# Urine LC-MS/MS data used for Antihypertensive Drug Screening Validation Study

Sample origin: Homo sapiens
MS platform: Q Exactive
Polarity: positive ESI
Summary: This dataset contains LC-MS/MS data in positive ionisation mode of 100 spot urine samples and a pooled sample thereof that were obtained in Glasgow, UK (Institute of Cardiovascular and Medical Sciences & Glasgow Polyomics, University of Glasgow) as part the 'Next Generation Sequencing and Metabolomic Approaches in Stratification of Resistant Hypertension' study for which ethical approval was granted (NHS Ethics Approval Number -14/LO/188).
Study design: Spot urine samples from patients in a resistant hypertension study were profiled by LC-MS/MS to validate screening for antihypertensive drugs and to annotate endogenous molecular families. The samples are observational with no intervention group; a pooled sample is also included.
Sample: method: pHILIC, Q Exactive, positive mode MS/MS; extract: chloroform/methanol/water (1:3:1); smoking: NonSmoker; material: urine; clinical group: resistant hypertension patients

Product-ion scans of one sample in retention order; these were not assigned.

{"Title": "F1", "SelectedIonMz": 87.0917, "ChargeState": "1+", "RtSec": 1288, "mz": [53.039, 70.065, 87.092], "rel_int": [12.8, 100.0, 16.7]}

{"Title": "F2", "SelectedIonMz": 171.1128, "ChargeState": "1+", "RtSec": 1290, "mz": [57.057, 72.045, 84.081, 89.071, 108.080, 111.092, 125.108, 171.113], "rel_int": [9.2, 13.4, 6.9, 7.3, 12.7, 29.2, 100.0, 80.2]}

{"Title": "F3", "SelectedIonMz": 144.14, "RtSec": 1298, "mz": [54.072, 72.081, 100.105, 100.112, 101.116], "rel_int": [4.8, 100.0, 5.8, 11.1, 8.8]}

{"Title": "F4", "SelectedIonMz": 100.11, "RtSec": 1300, "mz": [55.055, 72.081, 83.086, 100.112], "rel_int": [40.9, 31.9, 4.8, 100.0]}

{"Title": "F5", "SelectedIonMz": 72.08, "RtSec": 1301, "mz": [55.055, 56.050, 57.058, 72.081], "rel_int": [17.5, 1.2, 10.9, 100.0]}

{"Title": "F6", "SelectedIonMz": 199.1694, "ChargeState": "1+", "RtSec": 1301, "mz": [53.003, 55.055, 69.070, 111.116], "rel_int": [8.6, 12.7, 100.0, 66.3]}

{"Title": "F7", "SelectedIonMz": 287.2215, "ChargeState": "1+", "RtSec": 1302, "mz": [53.003, 55.055, 69.070, 111.116], "rel_int": [11.6, 14.3, 95.0, 100.0]}

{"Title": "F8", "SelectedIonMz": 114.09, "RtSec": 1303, "mz": [72.044, 86.060, 86.071, 104.082, 114.091], "rel_int": [5.0, 17.9, 56.6, 8.4, 100.0]}

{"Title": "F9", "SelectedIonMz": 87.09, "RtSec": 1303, "mz": [53.039, 58.065, 70.065, 87.092], "rel_int": [11.8, 7.7, 100.0, 13.3]}

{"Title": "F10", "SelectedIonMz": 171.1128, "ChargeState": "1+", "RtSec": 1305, "mz": [70.065, 72.044, 84.081, 108.081, 111.092, 125.108, 154.087, 171.113], "rel_int": [6.5, 12.8, 8.3, 12.4, 27.0, 100.0, 6.9, 76.3]}

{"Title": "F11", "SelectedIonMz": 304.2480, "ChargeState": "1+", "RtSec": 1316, "mz": [53.003, 55.055, 69.070, 111.116, 199.168], "rel_int": [5.4, 11.1, 78.5, 100.0, 12.2]}

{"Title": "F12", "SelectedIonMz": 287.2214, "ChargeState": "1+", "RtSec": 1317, "mz": [55.055, 69.070, 111.116], "rel_int": [14.8, 88.1, 100.0]}

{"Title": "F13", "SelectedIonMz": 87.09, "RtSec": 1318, "mz": [53.039, 58.065, 70.065, 87.092], "rel_int": [11.3, 5.4, 100.0, 15.6]}

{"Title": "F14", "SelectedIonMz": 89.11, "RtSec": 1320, "mz": [55.055, 57.057, 72.045, 72.081], "rel_int": [31.3, 6.4, 11.0, 100.0]}

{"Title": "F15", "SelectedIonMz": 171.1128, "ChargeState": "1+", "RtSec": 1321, "mz": [57.057, 72.044, 84.081, 89.071, 108.080, 111.092, 125.108, 171.113], "rel_int": [11.5, 15.3, 7.1, 6.8, 7.8, 25.4, 100.0, 76.2]}

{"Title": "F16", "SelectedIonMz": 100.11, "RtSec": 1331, "mz": [55.054, 58.029, 72.080, 75.065, 100.112], "rel_int": [36.0, 2.8, 24.2, 2.8, 100.0]}

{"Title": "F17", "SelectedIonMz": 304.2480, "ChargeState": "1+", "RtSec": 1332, "mz": [53.002, 55.055, 69.070, 111.116, 199.168], "rel_int": [5.5, 11.1, 77.8, 100.0, 13.2]}

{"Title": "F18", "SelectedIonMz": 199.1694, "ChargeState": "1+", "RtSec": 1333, "mz": [53.003, 55.055, 69.070, 83.086, 111.116], "rel_int": [9.1, 15.9, 100.0, 4.7, 65.3]}

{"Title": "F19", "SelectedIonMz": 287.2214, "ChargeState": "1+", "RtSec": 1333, "mz": [53.003, 55.054, 69.070, 111.116], "rel_int": [6.4, 15.0, 95.7, 100.0]}

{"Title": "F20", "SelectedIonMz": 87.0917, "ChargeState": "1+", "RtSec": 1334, "mz": [53.039, 58.065, 70.065, 87.092], "rel_int": [14.5, 7.9, 100.0, 14.9]}

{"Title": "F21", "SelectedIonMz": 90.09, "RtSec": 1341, "mz": [55.055, 70.065, 72.081, 73.084, 90.091], "rel_int": [12.6, 8.3, 100.0, 10.4, 50.2]}

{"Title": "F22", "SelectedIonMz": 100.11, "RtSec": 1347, "mz": [55.054, 65.998, 72.081, 83.086, 100.112], "rel_int": [36.2, 3.1, 32.3, 6.1, 100.0]}

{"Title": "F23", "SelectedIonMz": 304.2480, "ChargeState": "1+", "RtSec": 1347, "mz": [53.002, 55.054, 69.070, 111.116, 199.169], "rel_int": [5.5, 10.2, 69.6, 100.0, 12.4]}

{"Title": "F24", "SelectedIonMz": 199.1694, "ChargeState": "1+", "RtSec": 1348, "mz": [53.003, 55.054, 69.070, 111.116], "rel_int": [7.1, 13.2, 100.0, 68.3]}

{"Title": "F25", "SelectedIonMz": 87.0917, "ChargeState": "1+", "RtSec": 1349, "mz": [53.039, 58.065, 70.065, 87.092], "rel_int": [12.3, 6.6, 100.0, 14.6]}

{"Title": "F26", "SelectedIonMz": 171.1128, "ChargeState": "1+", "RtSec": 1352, "mz": [57.057, 72.045, 84.081, 89.071, 108.080, 111.092, 125.108, 171.113], "rel_int": [12.0, 11.7, 9.7, 5.4, 12.2, 20.6, 100.0, 85.5]}

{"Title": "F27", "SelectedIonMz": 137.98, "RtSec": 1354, "mz": [60.933, 94.066, 95.069, 96.957, 97.048, 110.060, 111.063, 114.968, 126.852], "rel_int": [6.1, 15.7, 100.0, 30.3, 13.4, 12.4, 35.8, 10.0, 6.6]}

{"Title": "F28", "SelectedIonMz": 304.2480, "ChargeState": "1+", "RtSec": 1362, "mz": [53.002, 55.054, 69.070, 111.116, 199.169], "rel_int": [4.9, 11.4, 72.9, 100.0, 13.7]}

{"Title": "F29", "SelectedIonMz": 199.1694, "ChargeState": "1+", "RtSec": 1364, "mz": [53.002, 55.055, 69.070, 111.116], "rel_int": [6.8, 15.0, 100.0, 68.5]}

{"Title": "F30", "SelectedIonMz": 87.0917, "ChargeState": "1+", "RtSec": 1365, "mz": [53.039, 58.065, 70.065, 87.092], "rel_int": [10.3, 5.7, 100.0, 14.7]}

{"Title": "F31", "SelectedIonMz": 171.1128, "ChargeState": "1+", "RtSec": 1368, "mz": [57.057, 72.045, 84.081, 89.071, 108.081, 111.092, 125.108, 171.114], "rel_int": [5.6, 10.4, 7.8, 5.6, 12.1, 22.5, 100.0, 83.1]}

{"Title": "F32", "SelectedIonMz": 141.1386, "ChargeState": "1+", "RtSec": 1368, "mz": [70.066, 72.081, 95.060, 96.081, 97.076, 98.097, 98.891, 100.024, 111.092, 112.099, 118.035, 124.112, 141.138], "rel_int": [64.0, 45.8, 9.9, 28.1, 100.0, 35.8, 4.1, 37.8, 5.4, 30.3, 26.7, 9.5, 38.1]}

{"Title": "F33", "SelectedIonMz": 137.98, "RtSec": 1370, "mz": [62.955, 95.068, 96.957, 97.048, 110.060, 111.063, 114.968], "rel_int": [13.0, 100.0, 68.0, 22.5, 17.1, 25.4, 24.7]}

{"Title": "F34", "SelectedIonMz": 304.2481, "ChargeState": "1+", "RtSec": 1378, "mz": [53.003, 55.055, 69.070, 111.116, 199.168], "rel_int": [6.0, 12.0, 72.3, 100.0, 12.2]}

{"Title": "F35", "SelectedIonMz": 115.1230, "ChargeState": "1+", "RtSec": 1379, "mz": [55.055, 57.058, 72.081, 74.096, 98.096, 115.123], "rel_int": [35.8, 4.6, 100.0, 17.2, 5.2, 4.7]}

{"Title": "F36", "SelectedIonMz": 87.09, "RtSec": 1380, "mz": [53.039, 58.065, 70.065, 87.092], "rel_int": [13.5, 6.7, 100.0, 16.2]}

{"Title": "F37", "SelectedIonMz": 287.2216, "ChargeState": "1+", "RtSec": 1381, "mz": [55.055, 69.070, 111.116], "rel_int": [11.6, 82.7, 100.0]}

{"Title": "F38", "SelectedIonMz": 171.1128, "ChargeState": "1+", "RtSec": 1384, "mz": [55.055, 57.057, 72.045, 84.081, 89.071, 108.081, 111.092, 125.108, 171.113], "rel_int": [5.4, 8.1, 17.1, 5.7, 7.7, 10.8, 18.7, 100.0, 91.5]}

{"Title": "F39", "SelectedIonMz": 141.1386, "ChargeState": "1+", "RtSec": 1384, "mz": [70.065, 72.081, 86.096, 95.060, 96.081, 97.076, 98.096, 100.024, 111.092, 112.099, 118.035, 124.112, 141.139], "rel_int": [77.6, 39.3, 4.0, 7.1, 19.3, 100.0, 32.0, 8.3, 5.5, 19.9, 8.4, 13.0, 33.0]}

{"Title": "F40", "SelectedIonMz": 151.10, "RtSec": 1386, "mz": [64.927, 82.081, 89.060, 123.915, 123.964, 127.996], "rel_int": [44.6, 4.3, 7.0, 4.6, 4.6, 100.0]}

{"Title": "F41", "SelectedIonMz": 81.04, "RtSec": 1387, "mz": [53.998, 54.034], "rel_int": [28.9, 100.0]}

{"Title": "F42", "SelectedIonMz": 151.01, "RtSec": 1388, "mz": [64.927, 89.060, 91.053, 123.965, 127.996, 151.011], "rel_int": [47.2, 8.7, 4.7, 5.1, 100.0, 13.3]}

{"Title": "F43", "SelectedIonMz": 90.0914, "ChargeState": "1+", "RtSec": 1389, "mz": [55.055, 70.065, 72.081, 73.084, 90.091], "rel_int": [15.1, 10.6, 100.0, 8.3, 43.0]}

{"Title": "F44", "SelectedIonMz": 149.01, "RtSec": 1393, "mz": [62.929, 121.967, 125.997, 149.014], "rel_int": [40.9, 8.1, 100.0, 17.0]}

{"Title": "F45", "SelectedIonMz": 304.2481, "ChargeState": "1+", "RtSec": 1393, "mz": [53.003, 55.055, 69.070, 111.116, 199.168], "rel_int": [5.6, 10.9, 68.8, 100.0, 11.9]}

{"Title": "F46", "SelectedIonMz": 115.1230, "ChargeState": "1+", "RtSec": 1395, "mz": [55.054, 57.057, 72.081, 74.096], "rel_int": [40.5, 7.8, 100.0, 20.1]}

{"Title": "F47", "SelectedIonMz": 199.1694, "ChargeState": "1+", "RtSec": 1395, "mz": [53.003, 55.054, 69.070, 111.116], "rel_int": [8.1, 13.1, 100.0, 70.8]}

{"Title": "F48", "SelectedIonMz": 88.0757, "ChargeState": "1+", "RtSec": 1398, "mz": [53.039, 70.065, 71.049, 88.075], "rel_int": [6.4, 88.6, 8.5, 100.0]}

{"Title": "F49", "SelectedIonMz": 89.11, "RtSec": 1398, "mz": [55.055, 57.058, 72.044, 72.081], "rel_int": [37.2, 7.5, 10.7, 100.0]}

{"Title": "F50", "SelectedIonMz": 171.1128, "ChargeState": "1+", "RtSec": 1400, "mz": [55.055, 57.057, 72.045, 84.080, 89.071, 108.081, 111.092, 125.108, 171.113], "rel_int": [6.1, 11.1, 15.0, 6.5, 9.8, 13.5, 16.0, 100.0, 86.9]}

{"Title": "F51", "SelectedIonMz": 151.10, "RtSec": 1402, "mz": [64.927, 81.045, 89.060, 123.965, 127.996], "rel_int": [57.3, 4.9, 4.1, 5.0, 100.0]}

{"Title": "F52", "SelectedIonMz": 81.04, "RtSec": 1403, "mz": [53.998, 54.034], "rel_int": [32.1, 100.0]}

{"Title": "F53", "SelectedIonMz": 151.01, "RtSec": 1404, "mz": [64.928, 89.060, 123.965, 127.996, 151.012], "rel_int": [48.1, 6.1, 4.8, 100.0, 22.8]}

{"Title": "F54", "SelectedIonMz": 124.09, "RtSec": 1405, "mz": [52.953, 59.008, 64.927, 69.890, 83.061, 124.088], "rel_int": [5.4, 5.6, 6.1, 6.5, 14.3, 100.0]}

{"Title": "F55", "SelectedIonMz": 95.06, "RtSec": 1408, "mz": [53.998, 54.034, 95.060], "rel_int": [100.0, 53.8, 33.2]}

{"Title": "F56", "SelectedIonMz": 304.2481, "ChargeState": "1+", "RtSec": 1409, "mz": [53.003, 55.054, 69.070, 111.116, 199.169], "rel_int": [4.5, 10.0, 65.9, 100.0, 13.4]}

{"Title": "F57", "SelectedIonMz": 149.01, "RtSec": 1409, "mz": [62.929, 121.967, 125.998], "rel_int": [45.0, 6.2, 100.0]}

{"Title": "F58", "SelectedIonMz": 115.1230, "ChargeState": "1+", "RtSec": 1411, "mz": [55.055, 57.058, 72.081, 74.096], "rel_int": [36.9, 6.6, 100.0, 19.1]}

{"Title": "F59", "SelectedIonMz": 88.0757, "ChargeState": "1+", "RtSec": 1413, "mz": [53.039, 70.065, 71.049, 88.075], "rel_int": [7.0, 92.3, 11.1, 100.0]}

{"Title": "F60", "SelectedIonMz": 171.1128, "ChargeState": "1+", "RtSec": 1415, "mz": [55.054, 57.057, 72.045, 84.081, 89.071, 108.081, 111.092, 125.108, 154.087, 171.113], "rel_int": [7.9, 9.3, 29.6, 8.7, 8.4, 13.3, 11.6, 100.0, 8.4, 97.1]}
